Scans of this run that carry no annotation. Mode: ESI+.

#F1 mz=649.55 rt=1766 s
{235.28, 13}
{239.17, 52}
{325.35, 22}
{339.26, 21}
{340.31, 23}
{419.20, 18}
{433.31, 53}
{437.30, 100}
{447.24, 15}
{451.30, 64}
{452.31, 20}
{457.32, 13}
{461.21, 15}
{463.49, 15}
{481.23, 19}
{509.49, 19}
{591.02, 13}
{591.55, 28}
{593.42, 13}
{597.19, 13}
{603.39, 26}
{606.37, 15}
{614.71, 14}
{629.62, 14}
{631.58, 21}
{632.12, 23}
{633.42, 42}
{641.26, 15}

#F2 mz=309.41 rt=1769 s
{111.58, 29}
{126.88, 44}
{139.30, 21}
{180.51, 17}
{184.13, 39}
{198.50, 49}
{202.23, 26}
{218.26, 28}
{218.88, 20}
{221.34, 100}
{237.23, 43}
{239.26, 26}
{242.63, 25}
{243.08, 21}
{248.14, 38}
{259.76, 26}
{264.98, 28}
{267.76, 41}
{270.01, 15}
{273.28, 48}
{275.19, 20}
{280.89, 18}
{291.26, 90}
{291.59, 29}
{292.22, 20}
{293.33, 56}
{299.88, 16}
{301.26, 25}

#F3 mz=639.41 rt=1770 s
{271.30, 3}
{287.25, 6}
{301.22, 5}
{313.40, 6}
{328.41, 4}
{331.21, 3}
{360.44, 3}
{375.25, 10}
{391.12, 3}
{419.40, 4}
{513.30, 22}
{514.25, 7}
{525.19, 34}
{526.19, 9}
{527.16, 5}
{553.35, 47}
{553.56, 4}
{554.35, 11}
{567.34, 7}
{577.54, 3}
{581.27, 100}
{581.53, 7}
{582.30, 31}
{583.25, 9}
{603.31, 3}
{621.36, 9}
{622.09, 3}
{622.37, 4}

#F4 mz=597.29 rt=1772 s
{271.30, 5}
{305.43, 9}
{309.35, 6}
{323.27, 8}
{331.21, 8}
{333.32, 28}
{337.39, 25}
{351.33, 95}
{351.60, 8}
{352.36, 26}
{353.29, 6}
{369.38, 38}
{370.33, 10}
{469.31, 25}
{471.20, 6}
{509.30, 40}
{510.31, 12}
{523.44, 6}
{563.41, 6}
{572.80, 9}
{573.42, 5}
{577.39, 6}
{578.42, 9}
{579.56, 47}
{580.57, 11}
{581.54, 10}
{584.05, 5}
{595.41, 100}

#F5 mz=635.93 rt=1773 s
{221.19, 5}
{225.24, 13}
{239.25, 7}
{405.29, 4}
{419.30, 19}
{420.23, 4}
{423.29, 67}
{424.27, 10}
{433.29, 25}
{433.55, 4}
{434.33, 8}
{437.28, 34}
{438.35, 5}
{451.31, 5}
{469.16, 7}
{525.22, 77}
{525.43, 6}
{526.21, 10}
{553.29, 4}
{581.29, 100}
{581.53, 5}
{582.26, 20}
{591.41, 5}
{601.18, 5}
{617.43, 12}
{618.61, 5}
{622.25, 9}
{622.69, 5}

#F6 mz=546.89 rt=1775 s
{279.26, 3}
{317.25, 3}
{324.39, 3}
{331.26, 3}
{336.23, 3}
{337.48, 3}
{360.47, 3}
{381.30, 3}
{390.38, 3}
{403.33, 3}
{426.71, 3}
{446.21, 3}
{473.15, 3}
{492.57, 6}
{493.54, 5}
{500.38, 3}
{510.50, 17}
{511.55, 9}
{524.57, 3}
{527.24, 4}
{528.51, 100}
{529.51, 44}
{530.50, 10}
{530.78, 6}
{531.51, 9}
{534.75, 9}
{535.43, 3}
{537.58, 3}

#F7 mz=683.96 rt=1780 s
{243.22, 8}
{271.24, 6}
{287.19, 5}
{315.28, 5}
{331.22, 12}
{347.28, 5}
{375.18, 5}
{391.20, 4}
{419.25, 20}
{420.27, 4}
{435.23, 12}
{463.29, 6}
{545.36, 6}
{557.32, 24}
{558.28, 10}
{597.35, 100}
{598.38, 26}
{599.41, 7}
{611.35, 6}
{639.19, 6}
{650.89, 5}
{656.31, 5}
{660.82, 4}
{665.47, 10}
{666.20, 9}
{666.71, 5}
{667.55, 7}
{674.54, 6}

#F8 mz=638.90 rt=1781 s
{287.31, 3}
{301.25, 2}
{313.39, 4}
{375.29, 4}
{391.25, 5}
{419.21, 2}
{513.29, 13}
{514.29, 2}
{525.22, 35}
{525.47, 3}
{526.18, 8}
{527.14, 4}
{553.34, 28}
{554.30, 6}
{555.40, 3}
{581.27, 100}
{581.55, 9}
{582.25, 31}
{583.29, 4}
{593.18, 2}
{601.12, 3}
{603.62, 3}
{604.52, 2}
{617.02, 3}
{619.28, 3}
{621.36, 3}
{622.42, 5}
{625.31, 2}

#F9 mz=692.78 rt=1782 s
{387.38, 1}
{520.52, 2}
{537.56, 9}
{538.53, 4}
{549.60, 19}
{549.90, 1}
{550.55, 9}
{551.56, 100}
{551.82, 18}
{552.51, 37}
{552.78, 5}
{553.52, 8}
{611.17, 1}
{644.22, 1}
{647.29, 1}
{647.75, 1}
{673.70, 1}
{674.34, 2}
{676.32, 1}
{677.43, 1}

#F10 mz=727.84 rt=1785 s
{287.20, 7}
{359.22, 7}
{375.17, 12}
{419.27, 7}
{463.23, 26}
{479.19, 10}
{507.28, 5}
{571.51, 8}
{573.53, 11}
{585.37, 7}
{601.37, 26}
{627.47, 14}
{628.47, 12}
{629.44, 6}
{631.59, 7}
{634.16, 6}
{641.37, 100}
{642.42, 27}
{643.34, 11}
{659.33, 24}
{669.45, 7}
{671.52, 18}
{709.48, 6}
{710.00, 6}
{710.69, 8}
{711.29, 6}
{725.51, 11}
{727.48, 16}

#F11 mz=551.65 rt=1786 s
{243.18, 13}
{263.50, 7}
{271.24, 17}
{287.24, 20}
{299.32, 14}
{331.24, 11}
{409.88, 9}
{425.22, 92}
{426.18, 19}
{465.30, 100}
{466.32, 31}
{479.26, 13}
{485.21, 7}
{486.38, 7}
{488.04, 7}
{515.86, 8}
{529.41, 10}
{531.45, 12}
{533.57, 10}
{534.44, 18}
{534.78, 11}
{535.40, 23}
{538.06, 24}
{538.63, 8}
{539.21, 12}

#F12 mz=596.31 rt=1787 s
{271.27, 6}
{305.42, 13}
{309.32, 6}
{315.21, 6}
{323.44, 11}
{331.23, 11}
{333.36, 30}
{337.36, 23}
{347.18, 6}
{351.34, 100}
{351.56, 7}
{352.39, 22}
{355.44, 8}
{369.40, 32}
{415.29, 5}
{469.24, 32}
{470.30, 6}
{509.34, 55}
{510.35, 18}
{523.29, 6}
{537.41, 7}
{561.63, 5}
{572.72, 12}
{573.19, 5}
{578.23, 14}
{578.57, 9}
{579.57, 24}
{580.55, 7}

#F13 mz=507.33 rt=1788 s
{243.20, 17}
{259.12, 8}
{287.23, 10}
{345.51, 16}
{372.63, 7}
{379.26, 8}
{381.21, 100}
{382.22, 16}
{421.27, 50}
{422.19, 17}
{435.23, 7}
{437.96, 7}
{449.25, 11}
{460.86, 9}
{461.35, 8}
{462.44, 8}
{463.27, 9}
{483.48, 7}
{484.38, 7}
{486.16, 7}
{489.21, 12}
{490.39, 31}
{491.25, 29}
{493.81, 19}
{494.12, 8}
{497.93, 13}
{498.34, 8}
{505.37, 29}

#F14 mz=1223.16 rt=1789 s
{715.92, 2}
{878.09, 13}
{878.33, 2}
{879.19, 3}
{1040.15, 37}
{1041.16, 6}
{1222.95, 100}
{1223.23, 31}

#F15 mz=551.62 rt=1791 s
{199.30, 7}
{235.26, 11}
{243.19, 8}
{271.23, 12}
{287.20, 22}
{303.23, 9}
{308.38, 7}
{331.22, 19}
{425.22, 64}
{426.21, 22}
{465.27, 100}
{466.23, 32}
{479.26, 10}
{492.37, 11}
{504.61, 11}
{512.51, 8}
{519.32, 14}
{523.36, 10}
{530.51, 10}
{531.57, 12}
{533.39, 11}
{534.72, 8}
{535.35, 16}
{536.27, 8}
{537.37, 20}
{537.80, 18}
{538.48, 17}
{540.38, 12}

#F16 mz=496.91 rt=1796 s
{226.94, 1}
{327.22, 1}
{399.23, 1}
{407.49, 2}
{408.50, 11}
{409.51, 3}
{410.88, 1}
{422.53, 39}
{423.48, 12}
{423.66, 1}
{424.53, 3}
{433.24, 1}
{437.25, 2}
{439.49, 5}
{440.53, 1}
{461.42, 1}
{463.44, 1}
{477.42, 2}
{478.59, 5}
{479.56, 100}
{479.83, 10}
{480.54, 26}
{480.81, 5}
{481.68, 3}
{481.89, 2}
{482.50, 2}
{484.76, 1}
{485.38, 1}

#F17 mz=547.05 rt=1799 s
{326.76, 3}
{347.27, 2}
{360.39, 2}
{389.26, 2}
{410.90, 2}
{412.68, 3}
{426.21, 2}
{431.31, 3}
{492.60, 4}
{499.49, 2}
{502.90, 3}
{503.36, 2}
{510.42, 15}
{511.27, 4}
{511.53, 2}
{516.53, 3}
{523.99, 4}
{524.59, 5}
{527.09, 3}
{528.54, 100}
{528.81, 8}
{529.49, 45}
{529.76, 2}
{530.53, 14}
{530.90, 6}
{531.70, 12}
{532.07, 6}
{537.38, 3}

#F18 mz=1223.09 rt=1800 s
{695.98, 2}
{716.06, 3}
{878.11, 16}
{879.08, 2}
{1040.13, 42}
{1041.13, 4}
{1222.94, 100}
{1223.19, 24}

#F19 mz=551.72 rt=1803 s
{199.26, 7}
{229.16, 8}
{243.22, 7}
{264.26, 9}
{271.26, 14}
{287.21, 26}
{288.78, 6}
{303.21, 9}
{354.50, 10}
{385.13, 9}
{425.22, 58}
{426.21, 9}
{465.28, 100}
{466.23, 31}
{505.36, 7}
{515.14, 8}
{529.02, 21}
{529.63, 7}
{532.33, 12}
{533.41, 17}
{534.14, 19}
{534.63, 16}
{535.55, 11}
{536.42, 8}
{537.40, 17}
{540.39, 11}
{540.88, 10}
{541.85, 10}

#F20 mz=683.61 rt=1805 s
{243.31, 8}
{271.17, 6}
{287.21, 7}
{303.51, 6}
{331.16, 11}
{359.15, 6}
{419.27, 15}
{435.26, 13}
{463.29, 15}
{529.32, 8}
{557.33, 37}
{566.39, 9}
{597.40, 100}
{598.35, 24}
{611.32, 16}
{612.54, 5}
{621.42, 5}
{636.28, 7}
{638.76, 11}
{639.38, 7}
{660.16, 19}
{660.81, 5}
{664.95, 7}
{665.78, 14}
{666.70, 11}
{667.33, 9}
{667.82, 8}
{681.52, 20}

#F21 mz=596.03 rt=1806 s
{271.18, 9}
{305.42, 8}
{309.26, 14}
{319.32, 6}
{323.24, 8}
{331.22, 19}
{333.37, 27}
{337.35, 20}
{351.38, 100}
{352.32, 15}
{355.29, 8}
{369.35, 34}
{469.29, 33}
{470.32, 10}
{509.27, 72}
{510.30, 21}
{538.05, 6}
{559.85, 6}
{561.57, 9}
{563.36, 9}
{563.94, 6}
{573.10, 14}
{577.44, 17}
{577.89, 8}
{578.68, 6}
{579.56, 38}
{582.03, 8}
{585.49, 12}

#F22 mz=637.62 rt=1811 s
{287.23, 1}
{313.34, 2}
{375.22, 3}
{419.28, 2}
{423.23, 6}
{424.23, 1}
{433.31, 4}
{434.25, 2}
{437.31, 5}
{438.36, 2}
{513.25, 4}
{525.25, 40}
{526.24, 14}
{527.21, 3}
{530.38, 2}
{553.39, 14}
{554.31, 2}
{581.27, 100}
{581.67, 3}
{582.25, 28}
{582.54, 3}
{583.24, 4}
{617.08, 3}
{617.51, 2}
{619.17, 2}
{622.19, 2}
{625.63, 1}
{626.88, 2}

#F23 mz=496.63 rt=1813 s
{309.30, 2}
{395.26, 1}
{407.45, 1}
{408.51, 11}
{409.50, 6}
{411.31, 1}
{422.52, 38}
{423.52, 12}
{424.52, 2}
{436.63, 2}
{439.50, 5}
{460.78, 1}
{463.29, 1}
{470.13, 1}
{477.40, 3}
{478.54, 7}
{479.55, 100}
{479.84, 7}
{480.54, 31}
{480.85, 3}
{481.49, 6}
{482.06, 2}
{482.91, 1}
{484.58, 1}

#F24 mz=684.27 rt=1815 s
{243.27, 7}
{271.25, 8}
{331.16, 8}
{375.19, 13}
{391.21, 7}
{419.27, 21}
{420.22, 8}
{435.25, 12}
{463.33, 12}
{464.24, 7}
{557.37, 20}
{597.33, 100}
{598.31, 28}
{611.22, 9}
{614.83, 7}
{638.20, 8}
{638.66, 18}
{650.69, 12}
{661.10, 10}
{662.18, 10}
{664.55, 13}
{665.36, 11}
{665.71, 9}
{666.37, 8}
{666.77, 16}
{667.43, 12}
{674.11, 7}
{675.08, 9}

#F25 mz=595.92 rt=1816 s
{243.22, 7}
{271.28, 6}
{287.28, 7}
{305.41, 13}
{309.37, 8}
{319.37, 5}
{323.29, 8}
{331.20, 16}
{333.32, 25}
{337.32, 18}
{351.36, 100}
{352.33, 8}
{355.35, 11}
{369.35, 26}
{375.19, 7}
{469.30, 35}
{470.24, 11}
{509.31, 44}
{510.28, 14}
{559.46, 6}
{559.92, 6}
{572.95, 10}
{573.24, 5}
{577.14, 15}
{578.16, 14}
{579.54, 25}
{580.36, 5}
{584.63, 6}

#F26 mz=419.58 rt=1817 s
{227.00, 11}
{236.01, 8}
{239.26, 7}
{283.16, 11}
{284.15, 7}
{291.22, 13}
{293.18, 32}
{299.26, 24}
{301.14, 100}
{302.14, 22}
{309.24, 69}
{321.16, 36}
{327.03, 7}
{345.20, 9}
{352.87, 36}
{362.65, 19}
{366.47, 9}
{373.38, 10}
{374.28, 34}
{374.75, 7}
{375.42, 16}
{376.36, 39}
{377.23, 8}
{393.84, 8}
{401.34, 22}
{402.18, 17}
{403.47, 9}
{405.13, 11}

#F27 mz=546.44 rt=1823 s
{268.16, 3}
{312.27, 3}
{410.76, 3}
{412.24, 3}
{420.95, 4}
{481.52, 3}
{485.38, 3}
{490.26, 3}
{492.51, 8}
{493.52, 6}
{508.64, 5}
{510.48, 15}
{511.49, 6}
{512.44, 7}
{514.28, 3}
{522.00, 3}
{524.32, 4}
{525.05, 3}
{528.53, 100}
{528.85, 11}
{529.49, 55}
{530.52, 18}
{530.82, 7}
{531.59, 6}
{532.17, 5}
{535.38, 3}
{536.60, 3}
{537.46, 4}

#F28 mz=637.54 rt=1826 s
{287.18, 1}
{313.29, 2}
{375.19, 1}
{419.29, 3}
{423.30, 6}
{424.24, 3}
{433.33, 5}
{437.32, 5}
{469.23, 2}
{513.32, 2}
{525.21, 36}
{525.48, 2}
{526.22, 12}
{526.42, 1}
{527.19, 3}
{553.36, 8}
{579.33, 1}
{581.28, 100}
{581.53, 8}
{582.23, 29}
{582.52, 3}
{583.21, 4}
{589.89, 2}
{591.49, 1}
{601.06, 1}
{618.34, 3}
{622.06, 2}
{635.45, 2}

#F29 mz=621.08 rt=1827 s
{316.13, 9}
{369.35, 8}
{405.31, 8}
{419.31, 21}
{420.27, 11}
{423.26, 20}
{437.32, 12}
{505.45, 19}
{506.47, 8}
{509.19, 26}
{510.24, 9}
{523.38, 8}
{563.42, 13}
{565.24, 69}
{566.24, 32}
{567.18, 18}
{574.43, 10}
{577.38, 11}
{599.31, 9}
{601.49, 23}
{602.16, 12}
{603.43, 20}
{603.79, 21}
{604.36, 20}
{607.77, 9}
{609.64, 10}
{610.65, 12}
{619.43, 100}

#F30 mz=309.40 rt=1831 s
{111.62, 19}
{117.51, 7}
{135.51, 7}
{196.26, 7}
{221.29, 100}
{222.26, 10}
{238.51, 8}
{240.98, 23}
{242.88, 12}
{248.13, 15}
{250.16, 28}
{251.38, 11}
{257.13, 7}
{265.08, 11}
{266.36, 7}
{269.89, 13}
{273.29, 8}
{275.00, 11}
{285.07, 11}
{287.64, 10}
{290.98, 30}
{291.38, 12}
{292.20, 15}
{293.15, 13}
{293.61, 12}
{295.00, 19}
{303.75, 12}
{309.01, 9}

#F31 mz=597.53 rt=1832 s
{214.24, 5}
{305.42, 11}
{309.29, 9}
{323.38, 8}
{331.28, 5}
{333.37, 26}
{334.33, 6}
{337.36, 28}
{338.32, 6}
{351.39, 100}
{352.32, 25}
{355.39, 10}
{369.39, 35}
{370.39, 6}
{469.30, 8}
{470.23, 6}
{509.34, 14}
{561.54, 7}
{572.98, 8}
{573.23, 9}
{578.38, 14}
{579.56, 43}
{579.79, 11}
{580.60, 14}
{581.46, 6}
{581.99, 6}
{586.27, 6}
{595.40, 50}

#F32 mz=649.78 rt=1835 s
{239.26, 22}
{325.33, 12}
{433.29, 73}
{437.26, 100}
{437.53, 18}
{438.27, 18}
{447.31, 13}
{451.29, 67}
{452.31, 18}
{465.31, 13}
{509.41, 23}
{577.38, 12}
{583.30, 16}
{595.27, 20}
{603.34, 12}
{614.66, 15}
{626.77, 21}
{627.51, 12}
{629.71, 12}
{630.29, 14}
{631.51, 13}
{632.42, 20}
{633.24, 57}
{637.63, 22}
{639.30, 16}
{639.83, 14}
{641.25, 19}
{649.52, 17}

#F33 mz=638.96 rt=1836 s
{313.24, 1}
{375.24, 1}
{469.20, 1}
{505.38, 1}
{513.24, 2}
{525.27, 39}
{525.55, 2}
{526.24, 14}
{527.31, 3}
{553.34, 6}
{559.17, 1}
{581.28, 100}
{581.54, 10}
{582.22, 30}
{582.44, 4}
{583.26, 7}
{584.29, 2}
{601.07, 2}
{616.96, 3}
{617.86, 1}
{621.37, 2}
{622.12, 1}
{622.45, 1}
{625.43, 1}
{626.00, 1}

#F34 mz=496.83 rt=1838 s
{327.31, 2}
{338.53, 1}
{362.97, 2}
{408.48, 17}
{408.78, 1}
{409.46, 4}
{410.85, 2}
{422.52, 45}
{422.79, 5}
{423.49, 16}
{424.53, 2}
{425.54, 2}
{437.25, 3}
{439.49, 6}
{440.58, 3}
{451.34, 2}
{464.85, 1}
{477.34, 3}
{478.49, 5}
{478.85, 2}
{479.57, 100}
{479.80, 17}
{480.53, 35}
{480.80, 5}
{481.61, 5}
{482.15, 2}
{483.12, 3}
{484.64, 2}

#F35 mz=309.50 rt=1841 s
{111.44, 17}
{151.38, 6}
{177.25, 10}
{182.89, 7}
{197.09, 11}
{198.51, 9}
{214.63, 8}
{221.26, 100}
{221.54, 10}
{227.00, 6}
{235.13, 6}
{241.13, 10}
{245.76, 9}
{248.26, 7}
{249.33, 8}
{250.22, 19}
{253.35, 7}
{263.23, 20}
{265.14, 6}
{268.13, 8}
{273.34, 8}
{275.26, 12}
{288.08, 13}
{291.10, 24}
{292.15, 10}
{293.25, 18}
{300.88, 13}
{302.26, 12}

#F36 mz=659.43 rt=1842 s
{331.07, 20}
{375.63, 19}
{391.21, 39}
{440.27, 20}
{459.26, 21}
{550.91, 20}
{559.54, 21}
{569.22, 20}
{591.52, 33}
{592.77, 22}
{605.18, 19}
{613.33, 23}
{615.34, 26}
{617.21, 20}
{623.23, 23}
{625.79, 54}
{630.38, 19}
{634.01, 19}
{636.24, 59}
{638.90, 44}
{639.55, 32}
{640.59, 60}
{641.04, 36}
{641.47, 33}
{643.91, 30}
{644.31, 33}
{655.51, 24}
{657.51, 100}

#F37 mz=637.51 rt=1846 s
{423.32, 4}
{433.36, 2}
{437.25, 3}
{469.15, 3}
{525.25, 47}
{525.53, 3}
{526.19, 18}
{527.23, 4}
{533.51, 1}
{553.33, 1}
{581.26, 100}
{581.54, 11}
{582.22, 31}
{582.43, 3}
{583.25, 5}
{591.34, 1}
{593.30, 1}
{601.06, 2}
{615.38, 1}
{619.02, 1}
{621.93, 2}
{635.37, 2}

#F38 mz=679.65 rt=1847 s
{264.51, 1}
{465.30, 1}
{481.35, 2}
{506.55, 5}
{507.51, 3}
{523.53, 11}
{524.55, 3}
{524.80, 1}
{525.55, 1}
{537.54, 100}
{537.79, 13}
{538.52, 40}
{538.81, 4}
{539.48, 7}
{539.76, 1}
{552.88, 1}
{563.55, 1}
{603.34, 1}
{621.45, 1}
{632.45, 1}
{637.04, 1}
{644.63, 1}
{655.51, 2}
{656.12, 2}
{660.21, 2}
{660.58, 1}
{677.49, 13}
{679.44, 4}

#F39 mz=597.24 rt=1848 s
{305.37, 7}
{309.36, 6}
{319.43, 5}
{323.38, 7}
{333.39, 24}
{334.36, 5}
{337.33, 18}
{351.39, 100}
{351.68, 7}
{352.40, 23}
{355.30, 7}
{369.36, 43}
{415.29, 7}
{469.30, 11}
{509.39, 9}
{510.32, 9}
{559.56, 5}
{563.35, 6}
{572.63, 8}
{573.12, 10}
{577.58, 9}
{578.23, 14}
{579.60, 46}
{579.96, 6}
{580.54, 13}
{581.57, 9}
{584.95, 5}
{595.45, 33}

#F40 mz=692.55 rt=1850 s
{520.57, 1}
{537.63, 12}
{538.55, 3}
{549.60, 15}
{549.83, 2}
{550.60, 9}
{551.58, 100}
{551.84, 14}
{552.54, 32}
{552.77, 4}
{553.53, 3}
{644.27, 2}
{645.34, 2}
{645.72, 1}
{670.19, 1}
{671.02, 1}

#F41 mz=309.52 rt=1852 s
{111.43, 12}
{149.43, 7}
{165.57, 7}
{169.88, 8}
{181.25, 11}
{187.43, 13}
{221.27, 100}
{221.66, 6}
{222.23, 12}
{229.38, 9}
{233.76, 9}
{235.11, 24}
{237.38, 7}
{242.95, 10}
{249.19, 13}
{255.13, 10}
{256.26, 11}
{263.18, 7}
{269.01, 20}
{270.13, 13}
{273.27, 21}
{275.31, 28}
{280.25, 10}
{281.25, 6}
{291.29, 62}
{292.29, 18}
{293.15, 56}
{299.57, 10}

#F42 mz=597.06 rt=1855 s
{301.29, 6}
{305.34, 11}
{309.27, 12}
{323.33, 7}
{331.27, 5}
{333.37, 26}
{337.42, 23}
{351.39, 100}
{352.41, 25}
{355.36, 6}
{369.34, 39}
{370.43, 8}
{389.76, 5}
{469.26, 11}
{492.46, 5}
{509.30, 13}
{563.22, 5}
{573.13, 14}
{577.40, 8}
{578.15, 21}
{578.81, 6}
{579.55, 39}
{579.99, 6}
{580.55, 15}
{581.45, 12}
{581.82, 14}
{584.03, 8}
{595.42, 22}

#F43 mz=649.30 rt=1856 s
{239.23, 33}
{339.35, 27}
{346.63, 9}
{415.26, 9}
{433.27, 54}
{437.27, 100}
{438.32, 14}
{447.28, 19}
{451.29, 73}
{452.35, 10}
{463.36, 9}
{476.48, 9}
{509.49, 13}
{539.11, 13}
{601.44, 9}
{603.41, 16}
{605.46, 9}
{626.12, 24}
{626.53, 16}
{627.32, 10}
{629.28, 28}
{630.10, 9}
{630.60, 17}
{631.53, 18}
{632.50, 17}
{632.87, 9}
{633.66, 11}
{649.50, 9}

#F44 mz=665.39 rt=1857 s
{339.39, 100}
{340.38, 18}
{447.30, 11}
{451.32, 22}
{475.31, 25}
{481.05, 7}
{495.25, 16}
{523.57, 76}
{524.49, 23}
{525.43, 8}
{551.34, 50}
{552.41, 19}
{553.28, 9}
{555.29, 8}
{603.42, 8}
{607.43, 76}
{608.41, 30}
{617.35, 7}
{629.40, 17}
{640.98, 14}
{641.50, 16}
{645.35, 29}
{646.46, 15}
{647.35, 65}
{647.66, 12}
{648.42, 9}
{661.26, 7}
{663.49, 83}

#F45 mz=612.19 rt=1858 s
{305.41, 6}
{309.41, 4}
{333.35, 16}
{334.27, 4}
{351.37, 100}
{351.67, 6}
{352.35, 23}
{353.51, 4}
{365.39, 21}
{366.42, 6}
{369.36, 32}
{370.35, 7}
{383.39, 7}
{543.30, 3}
{575.70, 3}
{576.69, 2}
{578.33, 3}
{581.56, 2}
{587.77, 4}
{592.28, 3}
{592.98, 8}
{593.57, 52}
{593.84, 4}
{594.56, 16}
{595.32, 5}
{596.29, 8}
{596.57, 2}
{598.84, 3}

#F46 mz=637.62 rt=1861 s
{423.34, 1}
{437.32, 1}
{469.22, 2}
{525.23, 47}
{525.52, 2}
{526.23, 17}
{527.21, 3}
{553.33, 2}
{581.30, 100}
{581.54, 11}
{582.22, 28}
{582.41, 2}
{583.22, 5}
{617.59, 1}
{635.49, 1}

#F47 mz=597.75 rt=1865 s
{291.05, 4}
{305.38, 13}
{319.26, 4}
{323.30, 11}
{324.19, 4}
{333.40, 13}
{337.40, 24}
{341.30, 6}
{351.38, 100}
{352.36, 21}
{355.36, 9}
{369.38, 33}
{370.41, 6}
{415.35, 6}
{561.53, 6}
{569.01, 4}
{570.26, 4}
{573.04, 4}
{573.60, 6}
{577.65, 6}
{578.36, 4}
{579.57, 49}
{580.49, 16}
{581.59, 24}
{582.06, 19}
{584.97, 8}
{585.64, 8}
{589.18, 7}

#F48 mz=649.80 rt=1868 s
{239.22, 24}
{325.33, 22}
{433.30, 46}
{437.28, 100}
{438.30, 21}
{447.35, 20}
{451.29, 71}
{452.26, 38}
{509.52, 13}
{529.64, 14}
{539.14, 14}
{550.31, 11}
{595.35, 20}
{602.39, 14}
{603.42, 12}
{605.42, 12}
{607.03, 13}
{615.33, 14}
{626.09, 14}
{627.20, 12}
{630.11, 12}
{631.39, 34}
{632.37, 18}
{633.38, 32}
{636.43, 13}
{637.23, 21}
{641.63, 15}
{649.57, 20}

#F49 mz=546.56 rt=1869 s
{235.26, 3}
{318.36, 4}
{336.37, 4}
{367.46, 3}
{410.93, 9}
{420.93, 6}
{426.27, 4}
{427.18, 3}
{471.25, 3}
{477.18, 3}
{488.93, 4}
{492.55, 7}
{493.44, 3}
{510.49, 12}
{511.53, 6}
{513.25, 3}
{524.27, 8}
{524.84, 3}
{527.10, 3}
{528.52, 100}
{529.47, 45}
{529.86, 6}
{530.44, 21}
{530.96, 7}
{531.40, 8}
{531.65, 4}
{534.09, 7}
{534.51, 9}

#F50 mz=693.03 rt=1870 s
{520.54, 1}
{537.59, 12}
{538.54, 3}
{549.54, 1}
{550.58, 5}
{551.56, 100}
{551.84, 13}
{552.53, 38}
{552.83, 2}
{553.55, 8}
{644.34, 2}
{655.59, 1}
{675.57, 1}

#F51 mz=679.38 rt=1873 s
{506.55, 5}
{507.56, 2}
{523.59, 11}
{523.78, 2}
{524.57, 4}
{537.58, 100}
{537.84, 14}
{538.55, 42}
{538.81, 2}
{539.56, 8}
{543.39, 1}
{605.27, 1}
{619.27, 1}
{621.27, 2}
{645.23, 2}
{646.23, 1}
{654.64, 1}
{655.68, 2}
{659.39, 1}
{660.73, 2}
{661.40, 2}
{662.04, 1}
{662.56, 2}
{663.41, 1}
{665.85, 1}
{666.26, 1}
{677.56, 13}
{679.58, 1}

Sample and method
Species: Actinobacteria
MS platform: amaZon ETD
Preparation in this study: 1 L cultures in IPS-2 medium extracted with EtOAc or BuOH; 100 ug analysed by LC-MS/MS on amaZon ETD ion trap.
Method: amaZon ETD ion trap
Medium: IPS-2
Extract: butanol
Strain: CNQ796
Project: actinomycete CNQ796, CNQ027, CNP993, CNP994, CNT335, CNX449, CNX657 extracts
Accession: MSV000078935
